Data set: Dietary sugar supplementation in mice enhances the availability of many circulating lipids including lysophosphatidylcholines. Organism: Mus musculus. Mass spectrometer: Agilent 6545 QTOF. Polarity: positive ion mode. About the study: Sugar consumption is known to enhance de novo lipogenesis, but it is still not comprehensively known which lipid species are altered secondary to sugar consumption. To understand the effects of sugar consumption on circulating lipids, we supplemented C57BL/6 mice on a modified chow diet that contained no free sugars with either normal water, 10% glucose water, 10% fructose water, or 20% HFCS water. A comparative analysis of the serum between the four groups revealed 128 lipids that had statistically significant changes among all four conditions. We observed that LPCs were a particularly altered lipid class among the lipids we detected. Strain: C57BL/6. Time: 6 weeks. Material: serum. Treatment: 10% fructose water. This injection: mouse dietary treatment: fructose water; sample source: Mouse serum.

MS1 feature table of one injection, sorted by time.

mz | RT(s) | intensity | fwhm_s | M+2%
528.6 | 1414 | 5.2e2 | 3 | -
865.7 | 1414 | 8.7e2 | 4 | -
988.9 | 1414 | 6.3e2 | 3 | -
1045.9 | 1414 | 4.2e2 | 9 | -
1303.4 | 1415 | 5.2e2 | 5 | -
891.7 | 1415 | 7.0e2 | 5 | -
1277.4 | 1416 | 1.1e3 | 4 | -
1276.4 | 1416 | 7.8e2 | 5 | -
1304.4 | 1416 | 7.0e2 | 5 | -
1001.8 | 1417 | 4.7e2 | 9 | -
940.8 | 1417 | 4.3e2 | 5 | -
945.7 | 1417 | 1.0e3 | 5 | -
283.3 | 1417 | 1.0e3 | 4 | -
980.9 | 1417 | 9.4e2 | 8 | -
919.7 | 1417 | 7.4e2 | 6 | -
988.7 | 1417 | 6.4e2 | 5 | -
1014.7 | 1417 | 4.8e2 | 5 | -
955.9 | 1417 | 4.4e2 | 4 | -
987.7 | 1417 | 4.2e2 | 4 | -
1036.9 | 1417 | 3.4e2 | 3 | -
937.8 | 1418 | 7.7e2 | 3 | -
997.8 | 1418 | 4.8e2 | 7 | -
939.8 | 1418 | 4.3e2 | 7 | -
962.7 | 1418 | 3.6e2 | 2 | -
936.8 | 1419 | 1.2e3 | 5 | 23
686.6 | 1419 | 9.1e2 | 5 | -
734.6 | 1419 | 4.2e2 | 4 | -
1000.8 | 1419 | 4.1e2 | 11 | -
796.7 | 1419 | 1.3e3 | 5 | -
827.7 | 1419 | 1.0e3 | 3 | -
965.8 | 1420 | 3.9e2 | 4 | -
922.8 | 1420 | 3.8e2 | 4 | -
716.6 | 1420 | 3.8e2 | 3 | -
1143.0 | 1420 | 2.4e3 | 4 | -
1157.0 | 1420 | 1.0e3 | 5 | -
367.3 | 1420 | 6.7e2 | 3 | -
869.7 | 1420 | 5.3e2 | 3 | -
660.5 | 1420 | 5.3e2 | 99 | -
890.8 | 1420 | 5.2e2 | 4 | -
754.7 | 1420 | 4.2e2 | 4 | -
